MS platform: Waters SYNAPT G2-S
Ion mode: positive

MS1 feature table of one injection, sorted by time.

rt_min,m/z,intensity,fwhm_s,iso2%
0.59,262.855,3.5e2,6,-
0.59,108.961,2.5e2,26,-
0.59,140.068,1.4e2,4,-
0.59,128.968,9.6e1,12,-
0.59,194.908,8.0e1,9,-
0.59,225.886,6.8e1,7,-
0.61,156.958,3.3e2,11,-
0.61,166.956,3.0e2,6,-
0.61,184.884,2.7e2,11,-
0.61,185.922,2.4e2,8,-
0.61,152.902,1.7e2,12,-
0.61,318.791,1.3e2,21,-
0.63,145.034,2.1e2,8,-
0.63,99.965,1.8e2,9,-
0.63,193.905,1.6e2,11,-
0.63,278.832,1.3e2,6,-
0.63,302.818,1.1e2,9,-
0.63,138.990,1.1e2,10,-
0.63,244.865,1.0e2,19,-
0.63,56.942,8.8e1,8,-
0.66,114.963,3.2e2,21,-
0.66,245.892,1.6e2,6,-
0.66,152.055,8.9e1,10,-
0.68,131.929,3.1e2,30,-
0.68,197.899,1.2e2,10,-
0.68,201.863,9.2e1,7,-
0.70,268.908,4.3e2,13,-
0.70,258.887,3.4e2,7,-
0.70,145.930,2.1e2,9,-
0.70,279.859,2.1e2,13,-
0.70,219.894,1.3e2,8,-
0.70,154.988,1.3e2,19,-
0.70,188.936,1.3e2,9,-
0.70,197.909,1.2e2,14,-
0.70,363.788,1.2e2,19,-
0.70,197.890,9.6e1,9,-
0.71,130.007,2.1e2,16,-
0.71,193.916,2.0e2,9,-
0.71,121.970,1.5e2,18,-
0.71,328.876,1.2e2,7,-
0.73,149.906,1.7e2,22,-
0.73,165.981,1.5e2,9,-
0.73,256.889,1.3e2,8,-
0.73,186.955,1.0e2,20,-
0.73,96.972,1.0e2,9,-
0.74,295.834,2.7e2,5,-
0.74,301.071,2.2e2,12,-
0.74,177.957,1.5e2,5,-
0.74,114.971,1.4e2,7,-
0.74,122.060,7.1e1,4,-
0.76,87.943,8.4e1,5,-
0.77,255.876,1.2e2,10,-
0.77,200.855,6.4e1,8,-
0.79,246.862,5.4e2,11,-
0.79,93.974,2.2e2,13,-
0.79,194.114,2.2e2,13,-
0.79,136.920,1.4e2,6,-
0.79,140.995,1.1e2,13,-
0.79,97.028,9.3e1,7,-
0.79,257.850,9.2e1,6,-
0.79,178.908,8.8e1,10,-
0.79,118.085,7.8e1,13,-
0.80,223.906,3.2e2,19,-
0.80,429.238,2.2e2,7,-
0.80,185.924,1.0e2,7,-
0.81,235.869,1.5e2,10,-
0.81,260.888,9.8e1,8,-
0.81,156.043,9.7e1,12,-
0.84,191.933,3.5e2,24,-
0.84,151.922,2.5e2,10,-
0.87,102.012,4.8e2,6,-
0.87,218.863,1.8e2,13,-
0.87,616.642,1.4e2,14,-
0.87,187.939,9.9e1,9,-
0.87,197.900,8.3e1,7,-
0.89,217.858,2.9e2,11,-
0.89,149.021,2.8e2,7,-
0.89,210.930,1.9e2,5,-
0.89,158.973,1.5e2,9,-
0.90,219.931,1.6e2,10,-
0.90,152.056,1.4e2,14,-
0.90,110.960,1.3e2,13,-
0.90,336.857,1.2e2,7,-
0.92,115.966,1.7e2,6,-
0.92,92.966,9.7e1,24,-
0.92,242.882,9.6e1,7,-
0.94,156.887,3.0e2,11,-
0.94,182.901,2.5e2,7,-
0.94,279.864,1.9e2,15,-
0.94,150.912,1.8e2,11,-
0.94,216.908,1.2e2,8,-
0.94,231.889,1.1e2,10,-
0.94,154.965,1.0e2,12,-
0.95,82.013,6.0e2,8,-
0.95,246.859,5.6e2,26,-
0.95,98.970,3.0e2,7,-
0.95,260.934,2.2e2,13,-
0.95,112.006,2.2e2,7,-
0.95,392.814,1.8e2,6,-
0.95,234.862,1.7e2,14,-
0.95,203.919,1.7e2,7,-
0.95,98.983,1.6e2,11,-
0.95,105.962,1.4e2,7,-
0.95,107.959,1.3e2,7,-
0.95,408.788,1.3e2,10,-
0.95,84.011,1.2e2,5,-
0.95,188.916,9.6e1,5,-
0.97,134.940,3.4e2,12,-
0.97,161.011,3.3e2,7,-
0.97,262.859,3.3e2,7,-
0.97,161.980,3.2e2,7,-
0.97,219.895,3.1e2,7,-
0.97,202.892,2.8e2,7,-
0.97,231.913,2.6e2,5,-
0.97,162.934,2.1e2,7,-
0.97,145.954,1.6e2,4,-
0.97,191.919,1.5e2,9,-
0.97,232.883,1.2e2,12,-
0.98,247.890,4.5e2,6,-
0.98,186.899,3.9e2,9,-
0.98,66.019,3.6e2,6,-
0.98,184.883,2.8e2,10,-
0.98,83.015,2.7e2,6,-
0.98,209.931,2.2e2,7,-
0.98,145.034,2.1e2,10,-
0.98,101.963,1.8e2,8,-
0.98,154.907,1.7e2,5,-
0.98,185.892,1.6e2,11,-
0.98,199.180,1.3e2,11,-
0.98,286.839,1.3e2,4,-
0.98,197.127,1.2e2,7,-
0.98,149.952,1.2e2,7,-
0.98,120.953,1.0e2,10,-
0.98,342.856,9.8e1,6,-
0.99,182.960,4.5e2,10,-
0.99,201.883,4.3e2,7,-
0.99,95.973,3.5e2,17,-
0.99,68.982,3.0e2,7,-
0.99,99.968,2.7e2,5,-
0.99,183.961,2.2e2,8,-
0.99,302.818,2.1e2,11,-
0.99,170.925,1.7e2,8,-
1.01,215.910,2.2e2,7,-
1.01,331.836,2.0e2,6,-
1.02,125.985,3.3e2,11,-
1.02,142.959,2.2e2,11,-
1.02,248.861,1.3e2,7,-
1.02,177.955,1.2e2,17,-
1.02,130.006,8.5e1,5,-
1.04,183.111,2.3e2,21,-
1.04,139.964,2.0e2,25,-
1.08,113.939,2.4e2,10,-
1.08,71.930,1.1e2,9,-
1.09,169.905,2.3e2,6,-
1.09,98.983,1.4e2,4,-
1.10,301.071,2.6e2,4,-
1.10,175.918,2.5e2,7,-
1.10,118.086,2.5e2,13,-
1.10,191.141,1.5e2,18,-
1.10,90.975,1.1e2,9,-
1.12,413.262,2.2e2,11,-
1.12,176.982,2.0e2,4,-
1.12,392.812,1.3e2,6,-
1.12,191.917,1.3e2,13,-
1.12,318.790,1.2e2,10,-
1.12,110.960,1.2e2,8,-
1.13,103.955,2.4e2,18,-
1.13,219.934,1.8e2,9,-
1.15,181.984,1.6e2,12,-
1.15,177.126,1.1e2,4,-
1.15,219.896,1.1e2,7,-
1.16,104.008,3.5e2,11,-
1.16,189.935,2.3e2,13,-
1.16,209.979,1.6e2,9,-
1.16,275.888,1.4e2,5,-
1.16,114.948,1.2e2,13,-
1.16,93.974,1.1e2,8,-
1.18,144.981,2.6e2,18,-
1.18,397.040,1.7e2,11,-
1.18,124.956,1.7e2,5,-
1.18,192.940,1.2e2,39,-
1.19,381.079,4.6e2,10,-
1.19,105.953,2.1e2,15,-
1.19,309.934,2.0e2,7,-
1.19,156.889,1.0e2,11,-
1.21,236.937,4.3e2,7,-
1.21,150.914,2.3e2,10,-
1.21,114.957,1.7e2,6,-
1.21,97.028,1.4e2,11,-
1.21,124.954,8.9e1,12,-
1.22,381.073,5.4e2,11,-
1.22,182.032,4.0e2,13,-
1.22,268.907,3.9e2,28,-
1.22,115.962,2.7e2,5,-
1.22,191.037,2.6e2,9,-
1.22,179.989,2.1e2,9,-
1.22,427.070,1.6e2,11,-
1.22,168.952,1.3e2,7,-
1.24,296.901,1.6e2,6,-
1.24,169.904,1.5e2,14,-
1.25,218.926,4.7e2,12,-
1.25,106.065,1.7e2,7,-
1.25,303.881,1.6e2,15,-
1.25,219.936,1.6e2,9,-
1.25,262.859,1.6e2,10,-
1.25,70.942,1.5e2,24,-
1.25,149.905,1.4e2,19,-
1.25,140.995,1.3e2,6,-
1.25,275.880,9.9e1,14,-
1.29,258.884,4.4e2,48,-
1.29,167.915,3.3e2,15,-
1.29,207.982,1.3e2,10,-
1.30,154.965,1.3e2,22,-
1.30,182.984,8.9e1,13,-
1.30,122.059,6.8e1,9,-
1.32,193.913,1.6e2,7,-
1.32,105.954,1.2e2,12,-
1.34,213.887,3.4e2,13,-
1.34,275.886,2.5e2,9,-
1.34,149.022,2.0e2,14,-
1.34,117.958,9.8e1,8,-
1.34,109.960,9.3e1,10,-
1.36,155.974,1.4e2,15,-
1.36,112.050,8.1e1,13,-
1.37,191.932,1.9e2,13,-
1.37,247.890,1.4e2,39,-
1.37,296.899,1.1e2,7,-
1.37,138.951,1.1e2,20,-
1.39,173.869,2.1e2,10,-
1.39,152.902,1.6e2,7,-
1.39,71.929,1.4e2,14,-
1.40,94.965,2.4e2,6,-
1.40,116.975,2.3e2,16,-
1.40,124.956,2.0e2,18,-
1.40,280.868,1.1e2,20,-
1.40,173.077,1.0e2,8,-
1.40,328.874,9.8e1,8,-
1.42,161.096,1.6e2,8,-
1.42,168.953,1.6e2,11,-
1.42,295.837,1.2e2,9,-
1.43,217.858,3.9e2,8,-
1.43,121.971,2.1e2,6,-
1.43,248.860,2.1e2,7,-
1.43,158.973,2.1e2,29,-
1.43,243.883,1.6e2,8,-
1.43,270.886,1.1e2,14,-
1.45,191.915,2.2e2,8,-
1.45,85.944,7.9e1,11,-
1.46,241.881,4.9e2,25,-
1.46,301.074,2.1e2,8,-
1.46,78.984,1.8e2,12,-
1.46,396.789,8.2e1,11,-
1.46,159.965,7.3e1,9,-
1.50,258.882,3.8e2,7,-
1.50,295.833,2.2e2,12,-
1.50,401.985,1.3e2,9,-
1.50,263.862,1.2e2,9,-
1.50,97.029,9.7e1,9,-
1.51,214.918,3.0e2,9,-
1.51,114.982,2.1e2,7,-
1.51,185.921,1.8e2,25,-
1.51,279.862,1.3e2,22,-
1.51,244.865,1.2e2,10,-
1.53,141.982,3.4e2,7,-
1.53,178.908,1.2e2,10,-
1.54,218.925,3.2e2,4,-
1.54,95.973,3.1e2,10,-
1.54,112.967,1.6e2,8,-
1.56,214.912,3.3e2,4,-
1.56,161.011,1.8e2,21,-
1.56,276.892,1.1e2,10,-
1.56,209.981,1.0e2,5,-
1.56,87.943,6.5e1,5,-
1.57,131.929,3.1e2,24,-
1.57,191.916,1.8e2,4,-
1.57,96.937,1.5e2,6,-
1.57,254.867,1.2e2,10,-
1.57,96.971,9.3e1,15,-
1.57,240.885,7.4e1,7,-
1.59,223.905,2.5e2,18,-
1.59,218.865,2.3e2,21,-
1.59,150.912,1.2e2,4,-
1.59,80.945,8.4e1,9,-
1.59,230.866,7.0e1,6,-
1.60,138.963,2.2e2,7,-
1.60,219.932,2.0e2,4,-
1.60,206.915,9.6e1,9,-
1.60,131.972,8.9e1,7,-
1.60,156.888,7.9e1,7,-
1.61,152.055,1.6e2,18,-
1.63,219.934,2.0e2,8,-
1.63,93.973,1.1e2,14,-
1.63,145.036,7.3e1,9,-
1.66,140.959,3.1e2,10,-
1.66,114.985,2.6e2,9,-
1.66,413.260,1.6e2,16,-
1.66,186.898,1.6e2,29,-
1.66,193.917,1.3e2,10,-
1.66,392.807,1.2e2,8,-
1.66,131.081,1.0e2,11,-
1.69,135.992,1.3e2,13,-
1.71,258.886,2.8e2,8,-
1.71,130.007,2.0e2,24,-
1.71,170.095,1.9e2,8,-
1.71,98.984,1.3e2,15,-
1.74,167.916,2.9e2,18,-
1.74,229.858,7.3e1,7,-
1.75,145.928,2.7e2,12,-
1.75,175.918,2.5e2,10,-
1.75,307.857,1.4e2,17,-
1.75,189.933,1.3e2,13,-
1.75,150.913,1.3e2,21,-
1.77,171.147,4.0e2,11,-
1.77,138.963,2.6e2,7,-
1.77,209.979,1.7e2,7,-
1.77,136.063,1.5e2,5,-
1.77,309.933,1.2e2,9,-
1.77,207.983,1.2e2,11,-
1.77,71.929,1.1e2,4,-
1.78,136.930,5.0e2,7,-
1.78,187.923,2.2e2,11,-
1.78,113.939,1.4e2,5,-
1.80,139.962,3.0e2,13,-
1.80,218.926,3.0e2,15,-
1.80,138.972,2.0e2,23,-
1.80,114.972,2.0e2,6,-
1.80,115.964,1.7e2,16,-
1.80,140.067,1.0e2,30,-
1.80,163.037,7.9e1,9,-
1.81,137.963,4.1e2,12,-
1.81,139.982,2.0e2,13,-
1.81,183.922,1.8e2,6,-
1.81,219.896,1.7e2,13,-
1.81,145.952,1.0e2,12,-
1.83,114.961,2.8e2,8,-
1.83,161.011,1.8e2,6,-
1.83,193.906,1.5e2,15,-
1.85,158.961,4.4e2,21,-
1.85,173.077,2.2e2,5,-
1.85,141.934,2.0e2,27,-
1.85,260.887,1.0e2,10,-
1.85,269.914,1.0e2,15,-
1.86,184.884,2.7e2,16,-
1.86,124.954,2.5e2,9,-
1.86,197.900,1.7e2,7,-
1.86,122.058,1.4e2,20,-
1.86,200.145,1.0e2,13,-
1.86,230.866,7.7e1,10,-
1.90,101.963,1.9e2,7,-
1.90,154.966,1.7e2,7,-
1.90,186.955,1.5e2,32,-
1.90,165.980,1.5e2,8,-
1.91,392.813,7.1e1,10,-
1.92,184.922,1.8e2,23,-
1.92,347.813,1.4e2,25,-
1.92,363.790,1.1e2,6,-
1.94,194.115,3.4e2,9,-
1.94,125.985,1.9e2,10,-
1.94,191.917,1.5e2,13,-
1.94,173.926,1.2e2,12,-
1.95,187.124,7.4e1,12,-
1.97,246.858,4.0e2,7,-
1.97,201.885,2.8e2,15,-
1.97,268.906,2.7e2,4,-
1.97,145.034,2.1e2,4,-
1.97,181.924,1.8e2,4,-
1.97,113.940,1.4e2,11,-
1.97,192.937,1.3e2,12,-
1.97,136.922,9.7e1,8,-
1.98,191.932,2.9e2,13,-
1.98,176.983,2.5e2,4,-
1.98,135.991,1.3e2,8,-
1.98,60.987,1.1e2,8,-
2.00,124.955,1.3e2,28,-
2.00,191.913,1.2e2,4,-
2.00,275.889,1.2e2,18,-
2.01,92.966,1.8e2,7,-
2.01,133.926,1.5e2,25,-
2.01,210.930,1.4e2,9,-
2.01,88.980,1.3e2,7,-
2.01,616.645,9.9e1,7,-
2.02,258.882,3.9e2,21,-
2.02,278.831,1.1e2,12,-
2.02,70.941,8.8e1,11,-
2.02,91.054,8.6e1,9,-
2.04,166.956,3.7e2,4,-
2.04,71.929,1.6e2,8,-
2.04,131.081,1.6e2,4,-
2.04,140.068,1.3e2,7,-
2.04,105.033,9.9e1,11,-
2.04,192.929,9.3e1,9,-
2.05,301.073,3.1e2,8,-
2.05,99.968,2.5e2,8,-
2.05,156.890,2.2e2,5,-
2.05,295.834,1.7e2,23,-
2.05,138.950,1.7e2,10,-
2.05,125.962,1.0e2,19,-
2.07,214.915,3.7e2,8,-
2.07,191.141,2.0e2,13,-
2.10,280.091,3.7e2,10,-
